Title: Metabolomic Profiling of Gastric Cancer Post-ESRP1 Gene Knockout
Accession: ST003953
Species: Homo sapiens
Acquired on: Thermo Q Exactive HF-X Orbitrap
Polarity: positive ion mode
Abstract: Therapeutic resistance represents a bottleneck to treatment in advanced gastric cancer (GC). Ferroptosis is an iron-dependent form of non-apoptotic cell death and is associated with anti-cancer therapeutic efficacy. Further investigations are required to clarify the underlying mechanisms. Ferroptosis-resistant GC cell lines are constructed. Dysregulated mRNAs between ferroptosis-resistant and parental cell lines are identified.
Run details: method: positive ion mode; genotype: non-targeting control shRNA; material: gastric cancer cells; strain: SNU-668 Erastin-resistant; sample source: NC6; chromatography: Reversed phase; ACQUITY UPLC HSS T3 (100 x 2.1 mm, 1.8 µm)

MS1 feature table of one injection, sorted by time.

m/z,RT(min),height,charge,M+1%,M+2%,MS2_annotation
94.0454,4.58,8.0e7,-,-,-,
121.1223,4.58,2.7e7,-,-,-,
82.5375,4.59,7.7e7,-,-,-,
102.1280,4.61,2.2e7,-,-,-,
128.0192,4.61,2.8e7,-,-,-,
110.0089,4.63,2.1e7,-,-,-,
128.0192,4.65,2.9e7,1,14,-,
121.1224,4.66,2.6e7,-,-,-,
151.0351,4.67,9.0e7,-,-,-,
282.2784,4.67,1.6e7,-,-,-,
103.5608,4.67,1.6e7,-,-,-,
100.0246,4.67,1.3e7,-,-,-,
94.0454,4.68,8.9e7,-,-,-,
80.0499,4.69,2.9e7,-,-,-,
84.0812,4.70,2.4e8,-,-,-,
151.0350,4.70,8.6e7,-,-,-,
103.5608,4.70,1.5e7,1,3,-,
110.0088,4.72,2.3e7,-,-,-,
151.0350,4.74,9.3e7,-,-,-,
82.5375,4.74,8.3e7,-,-,-,
128.0192,4.74,3.0e7,-,-,-,
80.0499,4.75,3.1e7,-,-,-,
110.0088,4.75,2.3e7,-,-,-,
73.5323,4.76,2.5e7,-,-,-,
82.0142,4.76,1.2e7,-,-,-,
151.0351,4.77,8.7e7,-,-,-,
84.0812,4.78,2.8e8,1,0,-,
110.0089,4.80,2.3e7,-,-,-,
94.0454,4.81,9.8e7,-,-,-,
121.1223,4.81,2.8e7,-,-,-,
73.5323,4.81,2.5e7,1,2,-,
82.0656,4.81,1.9e7,-,-,-,
95.0442,4.81,1.5e7,-,-,-,
102.0916,4.83,1.3e7,-,-,-,
151.0351,4.86,9.5e7,-,-,-,
121.1224,4.86,2.7e7,-,-,-,
110.0089,4.86,2.3e7,-,-,-,
102.1280,4.90,2.7e7,-,-,-,
82.0656,4.93,1.9e7,-,-,-,
151.0351,4.93,9.7e7,-,-,-,
82.5375,4.93,9.4e7,-,-,-,
80.0499,4.93,3.2e7,-,-,-,
128.0192,4.93,3.0e7,-,-,-,
83.5363,4.93,1.5e7,-,-,-,
84.0812,4.94,2.7e8,1,0,-,
82.0142,4.94,1.4e7,-,-,-,
73.5323,4.95,2.8e7,-,-,-,
110.0089,4.95,2.5e7,-,-,-,
103.5608,4.95,1.9e7,-,-,-,
82.0656,4.99,1.8e7,-,-,-,
151.0351,5.00,1.0e8,-,-,-,
73.5323,5.00,2.9e7,-,-,-,
102.1280,5.01,2.7e7,-,-,-,
110.0089,5.01,2.5e7,-,-,-,
102.0916,5.05,1.3e7,-,-,-,
128.0192,5.06,3.0e7,-,-,-,
110.0089,5.07,2.6e7,-,-,-,
84.0812,5.10,2.9e8,-,-,-,
142.0712,5.11,1.9e7,-,-,-,
95.0442,5.11,1.8e7,-,-,-,
82.0656,5.11,2.0e7,-,-,-,
102.0916,5.12,1.3e7,-,-,-,
80.0499,5.13,3.2e7,-,-,-,
94.0454,5.14,1.1e8,-,-,-,
151.0351,5.14,1.1e8,-,-,-,
128.0192,5.14,3.0e7,-,-,-,
100.0246,5.14,1.3e7,1,3,-,
121.1224,5.15,2.7e7,-,-,-,
82.5376,5.16,8.4e7,1,0,-,
102.1280,5.18,3.0e7,-,-,-,
82.5375,5.20,9.9e7,-,-,-,
73.5323,5.20,3.2e7,-,-,-,
94.0454,5.24,1.3e8,-,-,-,
128.0192,5.24,3.1e7,-,-,-,
151.0351,5.25,1.2e8,-,-,-,
102.1280,5.25,3.1e7,-,-,-,
100.0246,5.25,1.3e7,-,-,-,
82.5375,5.26,1.0e8,1,1,-,
110.0089,5.26,2.7e7,-,-,-,
103.5608,5.26,2.4e7,-,-,-,
83.5363,5.26,1.6e7,-,-,-,
82.0142,5.26,1.3e7,-,-,-,
84.0812,5.26,3.0e8,-,-,-,
121.1224,5.26,2.7e7,-,-,-,
82.5376,5.28,1.0e8,1,1,-,
73.5323,5.28,3.4e7,-,-,-,
218.2111,5.28,3.3e7,1,12,-,C12H28NO2+
128.0193,5.28,3.0e7,-,-,-,
121.1224,5.30,3.0e7,-,-,-,
82.5375,5.31,1.0e8,-,-,-,
102.0916,5.31,1.4e7,-,-,-,
94.0454,5.33,1.4e8,-,-,-,
102.1280,5.33,3.0e7,-,-,-,
95.0442,5.33,2.2e7,-,-,-,
94.5458,5.33,1.6e7,-,-,-,
128.0192,5.34,3.2e7,-,-,-,
110.0089,5.36,2.8e7,-,-,-,
262.2371,5.36,1.3e7,1,16,-,
414.3050,5.38,1.9e7,1,23,-,
151.0351,5.41,1.3e8,-,-,-,
102.1280,5.41,3.4e7,-,-,-,
80.0499,5.41,3.4e7,-,-,-,
128.0192,5.41,3.1e7,-,-,-,
88.1125,5.41,1.2e7,-,-,-,
82.5375,5.42,1.1e8,-,-,-,
82.0656,5.47,1.9e7,-,-,-,
94.0454,5.47,1.5e8,-,-,-,
121.1224,5.47,2.8e7,-,-,-,
95.0442,5.47,2.3e7,-,-,-,
128.0192,5.48,3.2e7,-,-,-,
102.0916,5.48,1.3e7,-,-,-,
100.0246,5.48,1.3e7,-,-,-,
82.0656,5.50,1.9e7,-,-,-,
102.1280,5.51,3.4e7,-,-,-,
110.0089,5.52,2.9e7,-,-,-,
151.0351,5.55,1.3e8,-,-,-,
73.5323,5.55,3.5e7,1,1,-,
95.0442,5.55,2.2e7,-,-,-,
102.1280,5.57,3.6e7,-,-,-,
110.0089,5.60,2.8e7,1,4,-,
73.5323,5.61,3.7e7,-,-,-,
83.5363,5.61,1.6e7,-,-,-,
80.0499,5.62,3.2e7,-,-,-,
84.0812,5.63,3.1e8,-,-,-,
94.0454,5.63,1.5e8,1,0,-,
82.5375,5.63,1.1e8,-,-,-,
102.1280,5.64,4.2e7,-,-,-,
88.1125,5.64,1.4e7,-,-,-,
82.0657,5.65,1.7e7,-,-,-,
102.0916,5.65,1.4e7,-,-,-,
128.0193,5.65,3.1e7,-,-,-,
110.0089,5.67,3.1e7,-,-,-,
103.5608,5.67,2.8e7,-,-,-,
95.0442,5.67,2.6e7,-,-,-,
94.0454,5.68,1.7e8,1,1,-,
94.5458,5.68,1.9e7,-,-,-,
83.0379,5.68,1.5e7,-,-,-,
171.0662,5.68,1.4e7,1,16,-,
100.0246,5.68,1.2e7,-,-,-,
151.0351,5.68,1.4e8,1,12,15,
82.5375,5.68,1.2e8,-,-,-,
83.5363,5.68,1.8e7,-,-,-,
88.1125,5.68,1.5e7,1,8,-,
123.0404,5.70,4.7e7,1,14,16,
142.0712,5.70,2.9e7,1,5,-,
189.0969,5.70,1.8e7,-,-,-,
102.0916,5.70,1.3e7,-,-,-,
151.0351,5.71,1.5e8,-,-,-,
170.0660,5.71,1.3e8,1,3,15,
73.5323,5.71,3.9e7,-,-,-,
82.0142,5.71,1.5e7,-,-,-,
88.1125,5.71,1.5e7,-,-,-,
95.0442,5.72,2.6e7,-,-,-,
82.5376,5.76,5.6e7,-,-,-,
82.5375,5.79,9.4e7,-,-,-,
82.5376,5.81,7.9e7,-,-,-,
110.0089,5.82,2.2e7,-,-,-,
83.5363,5.82,1.4e7,-,-,-,
88.1125,5.82,1.3e7,-,-,-,
187.1261,5.83,1.4e7,1,11,-,
216.1591,5.85,2.2e7,1,13,-,C11H21NO3 [M+H]+
73.5323,5.86,3.0e7,-,-,-,
94.0455,5.86,1.6e8,-,-,-,
102.0916,5.86,1.4e7,-,-,-,
211.0925,5.86,1.3e7,-,-,-,
151.0351,5.87,1.4e8,1,4,-,
114.0915,5.87,2.2e7,-,-,-,
183.0977,5.88,1.4e7,-,-,-,
73.5323,5.89,3.2e7,-,-,-,
102.0916,5.89,1.5e7,-,-,-,
84.0812,5.90,3.4e8,-,-,-,
110.0089,5.90,1.9e7,-,-,-,
246.2423,5.92,4.6e7,1,13,-,C14H32NO2+
530.3887,5.92,2.4e7,1,30,5,C25H56NO10+
290.2683,5.92,1.5e7,1,19,-,C16H36NO3+
535.3441,5.92,1.5e7,1,28,6,
114.0915,5.93,2.2e7,-,-,-,
95.0442,5.96,1.9e7,-,-,-,
102.1280,5.98,1.0e8,-,-,-,
149.0232,5.99,1.4e8,1,8,1,
223.0962,5.99,4.5e7,1,12,-,
114.0915,5.99,2.2e7,-,-,-,
102.0916,5.99,2.0e7,-,-,-,
82.0656,5.99,1.9e7,-,-,-,
245.0780,5.99,1.6e7,1,11,-,
209.0806,5.99,1.5e7,1,11,-,
279.0927,6.01,1.4e7,1,20,-,
362.3255,6.02,3.1e7,1,24,-,
274.2734,6.03,6.0e8,1,17,2,
387.1793,6.03,3.5e8,1,25,3,
318.2996,6.03,1.5e8,1,19,3,
409.1611,6.03,1.5e8,1,25,3,
404.2058,6.03,1.2e8,1,23,3,C22H30NO6+
425.1350,6.03,1.1e8,1,23,6,
121.0648,6.03,5.2e7,1,9,-,C8H9O+
267.1221,6.03,2.4e7,1,16,-,C14H19O5+
455.1537,6.03,1.8e7,1,39,15,
205.0781,6.03,1.4e7,2,44,-,
105.0701,6.04,8.7e7,1,7,-,C8H9+
230.2474,6.04,2.5e7,1,18,-,
158.1537,6.05,1.3e7,1,10,-,
376.2586,6.06,7.3e7,1,20,2,
393.2850,6.06,1.8e7,1,22,-,
477.3787,6.06,1.6e7,1,29,-,
398.2405,6.06,1.5e7,1,25,-,
246.1517,6.06,1.5e7,1,11,-,
288.2891,6.07,1.2e8,1,18,2,
114.0915,6.07,2.6e7,-,-,-,
102.0916,6.07,2.4e7,-,-,-,
84.0812,6.08,4.5e8,-,-,-,
304.2992,6.08,5.9e7,1,23,3,C21H38N+
82.0656,6.08,2.1e7,-,-,-,
225.1958,6.09,6.6e7,1,14,-,Dicyclohexylurea; C13H24N2O [M+H]+
91.0546,6.09,2.9e7,1,8,-,
116.1435,6.09,1.5e7,-,-,-,
219.0938,6.09,1.4e7,2,29,-,
415.2107,6.10,6.6e8,1,28,4,
437.1926,6.10,2.3e8,1,26,5,
453.1664,6.10,1.7e8,1,26,6,
432.2372,6.10,1.7e8,1,27,5,
119.0856,6.10,1.5e8,1,9,-,
135.0803,6.10,5.1e7,1,11,-,C9H11O+
281.1378,6.10,3.3e7,1,17,-,C15H21O5+
516.2946,6.10,2.6e7,1,34,8,
107.0857,6.10,1.7e7,-,-,-,C8H11+
91.0546,6.11,3.1e7,1,8,-,
460.2681,6.11,1.4e7,1,29,-,
85.0845,6.11,2.9e7,-,-,-,
346.3308,6.11,2.7e7,1,25,-,
302.3047,6.12,7.6e7,1,18,-,
121.1224,6.13,3.2e7,1,8,-,
114.0915,6.13,2.4e7,-,-,-,
84.0812,6.14,4.6e8,-,-,-,
172.1693,6.14,2.5e7,1,11,-,C10H22NO+
372.3100,6.14,1.9e7,1,28,-,
359.2873,6.14,6.2e7,1,27,3,
377.2979,6.14,4.0e7,1,32,4,
430.3455,6.14,3.7e7,1,27,6,
316.3203,6.14,2.6e7,1,18,-,C19H42NO2+
435.3010,6.14,2.1e7,1,30,6,
358.2811,6.14,1.8e7,-,-,-,
332.3304,6.16,4.2e7,1,27,5,
398.3256,6.16,1.6e7,1,26,-,CAR 16:1; C23H43NO4 [M+H]+
102.1280,6.17,2.0e8,1,7,-,
297.2027,6.18,2.2e7,1,12,-,
165.0881,6.18,1.9e7,-,-,-,
330.3358,6.20,6.7e7,1,21,-,C20H44NO2+
374.3620,6.20,2.1e7,1,22,-,
300.2890,6.20,1.6e7,1,21,-,
114.0914,6.21,2.4e7,-,-,-,
80.0499,6.22,3.0e7,-,-,-,
403.3600,6.22,1.9e8,1,23,3,
400.3412,6.22,7.8e7,1,25,3,C23H46NO4+
356.3513,6.22,2.2e7,1,20,-,C22H46NO2+
426.3566,6.23,4.9e7,1,26,4,CAR 18:1; C25H47NO4 [M+H]+
102.1279,6.24,2.3e8,-,-,-,
149.0231,6.25,1.1e8,1,11,-,
383.2030,6.25,3.4e7,1,22,-,
209.0805,6.25,1.7e7,1,13,-,
84.0812,6.26,4.2e8,1,6,-,
301.1403,6.26,1.1e8,1,18,2,
279.1585,6.26,8.1e7,1,18,-,C16H23O4+
121.1223,6.26,3.0e7,-,-,-,
317.1141,6.26,1.2e7,1,20,-,
200.2006,6.27,2.5e7,1,16,-,
296.2577,6.27,1.9e7,1,17,-,
358.3670,6.29,2.3e7,1,25,-,C22H48NO2+
425.2134,6.29,3.1e7,1,21,4,
428.3713,6.29,2.8e7,1,24,3,
403.2316,6.29,1.4e7,1,22,-,
102.0916,6.32,2.5e7,-,-,-,
84.0812,6.32,4.1e8,-,-,-,
494.3230,6.33,2.3e7,1,29,5,
520.3386,6.36,2.3e7,1,29,-,LPC 18:2; C26H50NO7P [M+H]+
172.1329,6.36,1.3e7,1,10,-,C9H18NO2+
786.5995,6.38,3.7e7,1,54,-,PC 36:2; C44H84NO8P [M+H]+
278.2473,6.39,5.6e7,1,18,-,C18H32NO+
102.1280,6.40,2.9e8,-,-,-,
228.2318,6.40,5.8e7,1,16,-,C14H29NO [M+H]+
254.2474,6.42,1.7e8,1,17,1,C16H32NO+
310.3097,6.42,2.2e7,-,-,-,
114.0914,6.42,2.0e7,-,-,-,
480.3074,6.43,2.0e7,1,28,-,LPE 18:1; C23H46NO7P [M+H]+
559.5186,6.46,7.5e7,1,41,-,
561.5346,6.46,2.1e7,1,33,-,
184.1694,6.46,2.1e7,1,13,-,C11H22NO+
109.1014,6.46,1.8e7,1,8,-,C8H13+
170.1537,6.46,1.6e7,-,-,-,C10H20NO+
280.2630,6.47,2.4e9,1,19,-,C18H34NO+
263.2365,6.47,4.2e8,1,20,2,C18H31O+
245.2260,6.47,1.0e8,1,19,-,C18H29+
760.5838,6.47,4.0e7,1,50,13,PC 34:1; C42H82NO8P [M+H]+
198.1850,6.47,2.8e7,1,12,-,C12H24NO+
95.0858,6.47,2.8e7,1,6,-,C7H11+
142.1225,6.47,2.0e7,1,10,-,C8H16NO+
81.0703,6.47,1.6e7,1,11,-,
242.2474,6.47,1.5e7,1,17,-,
156.1381,6.47,1.5e7,-,-,-,C9H18NO+
210.1850,6.47,1.2e7,-,-,-,C13H24NO+
91.0546,6.47,2.0e7,1,10,-,
496.3388,6.48,4.3e7,1,29,-,LPC 16:0; C24H50NO7P [M+H]+
438.2969,6.49,4.4e7,1,21,-,C21H44NO6P [M+H]+
499.3593,6.49,1.8e7,1,25,-,
84.0812,6.50,3.6e8,-,-,-,
102.1280,6.50,2.8e8,-,-,-,
559.4166,6.50,7.1e7,1,34,6,
441.3174,6.50,6.0e7,1,25,-,
309.2026,6.50,3.1e7,1,15,-,
177.0881,6.50,2.7e7,1,7,-,
130.1590,6.50,2.1e7,-,-,-,C8H20N+
268.2630,6.50,1.9e7,1,16,-,
501.3750,6.50,1.5e7,1,33,-,
367.2443,6.50,1.5e7,1,15,-,
522.3543,6.50,6.6e7,1,32,6,LPC 18:1; C26H52NO7P [M+H]+
544.3364,6.50,1.5e7,1,28,-,LPC 18:1; C26H52NO7P [M+Na]+
256.2630,6.53,1.2e9,1,18,1,
537.5343,6.54,3.7e7,1,41,8,C34H69N2O2+
240.2318,6.54,1.3e7,1,15,-,
730.5369,6.55,2.3e7,1,40,16,PC 32:2; C40H76NO8P [M+H]+
226.2162,6.55,1.9e7,1,18,-,C14H28NO+
282.2786,6.56,4.7e9,1,20,2,
563.5499,6.56,2.9e8,1,40,8,
265.2521,6.56,1.7e8,1,19,-,C18H33O+
247.2416,6.56,6.6e7,1,21,-,
212.2005,6.57,1.9e7,1,16,-,C13H26NO+
102.1280,6.58,2.7e8,-,-,-,
80.0499,6.59,2.5e7,-,-,-,
121.1223,6.60,2.0e7,-,-,-,
463.3382,6.60,1.8e7,1,35,-,
756.5525,6.61,1.5e7,1,53,-,PC 34:3; C42H78NO8P [M+H]+
84.0812,6.62,3.1e8,-,-,-,
80.0499,6.64,1.9e7,-,-,-,
85.0845,6.65,1.9e7,-,-,-,
413.2653,6.67,2.9e8,1,27,4,
149.0232,6.67,1.3e8,1,8,-,
391.2833,6.67,1.2e8,1,25,-,
429.2391,6.67,3.9e7,1,29,7,
209.0805,6.67,1.5e7,1,10,-,
284.2941,6.67,4.2e8,1,20,2,
310.3097,6.68,6.4e8,1,21,2,
293.2832,6.68,2.2e7,1,23,-,
393.2967,6.69,7.2e7,1,25,3,
591.5810,6.69,1.4e7,1,53,-,
371.3147,6.69,1.3e7,1,27,-,Di(2-ethylhexyl) adipate; C22H42O4 [M+H]+
84.0812,6.71,2.6e8,-,-,-,
84.0812,6.76,2.6e8,-,-,-,
200.0470,6.80,1.5e7,-,-,-,Fenclonine; C9H10ClNO2 [M+H]+
338.3409,6.83,2.0e8,1,24,3,
312.3253,6.84,2.7e7,1,21,-,
102.1280,6.87,3.6e8,-,-,-,
84.0812,6.89,2.0e8,-,-,-,
449.3593,6.92,1.4e9,1,29,4,
427.3775,6.92,4.4e8,1,29,5,C26H51O4+
465.3332,6.92,3.0e8,1,29,6,
444.4040,6.92,2.2e8,1,27,4,C26H54NO4+
139.1116,6.92,5.8e7,1,9,-,C9H15O+
185.1170,6.92,2.9e7,1,10,-,C10H17O3+
315.2524,6.92,2.4e7,1,18,-,C18H35O4+
245.1743,6.92,2.4e7,1,13,-,C13H25O4+
203.1275,6.92,2.1e7,1,12,-,
528.4973,6.92,1.3e7,1,42,9,C32H66NO4+
121.1012,6.93,3.2e7,1,9,-,C9H13+
875.7299,6.93,1.9e7,1,64,17,C52H100NaO8+
514.4820,6.93,1.6e7,1,34,-,
414.3051,6.96,3.2e7,1,23,-,C19H44NO8+
472.3470,6.96,2.4e7,1,27,-,C22H50NO9+
703.5735,6.96,1.4e7,1,45,-,
758.5683,6.97,1.7e7,1,46,-,PC 34:2; C42H80NO8P [M+H]+
84.0812,7.00,1.6e8,-,-,-,
102.0918,7.04,1.5e7,-,-,-,
88.1125,7.10,1.2e8,-,-,-,
477.3905,7.10,1.9e7,1,34,6,
102.1280,7.10,4.1e8,1,6,-,
116.1435,7.10,4.1e7,-,-,-,
84.0812,7.17,1.6e8,-,-,-,
80.0499,7.20,1.4e7,-,-,-,
116.1435,7.21,4.0e7,-,-,-,
96.9221,7.22,1.4e7,-,-,-,
112.8958,7.22,1.3e7,-,-,-,
362.2222,7.25,2.2e7,-,-,-,
84.0812,7.27,1.8e8,-,-,-,
112.8959,7.30,1.4e7,-,-,-,
303.1772,7.32,4.7e7,1,16,-,
116.1435,7.32,4.5e7,1,9,-,
239.2244,7.32,1.2e7,1,17,34,
419.2606,7.32,1.3e8,1,21,4,
477.3024,7.32,6.0e7,1,26,-,
130.1590,7.32,3.0e7,-,-,-,C8H20N+
103.1313,7.32,2.5e7,-,-,-,
535.3441,7.32,1.9e7,-,-,-,
663.4525,7.36,1.5e7,1,42,9,
764.5726,7.36,1.2e7,1,57,17,
80.9483,7.39,2.0e7,-,-,-,
361.2189,7.40,1.2e8,-,-,-,
245.1355,7.40,1.9e7,-,-,-,
435.2346,7.42,1.9e7,-,-,-,
96.9221,7.42,2.5e7,-,-,-,
84.0812,7.44,2.0e8,-,-,-,
112.8959,7.45,3.1e7,-,-,-,
84.0812,7.47,2.9e8,-,-,-,
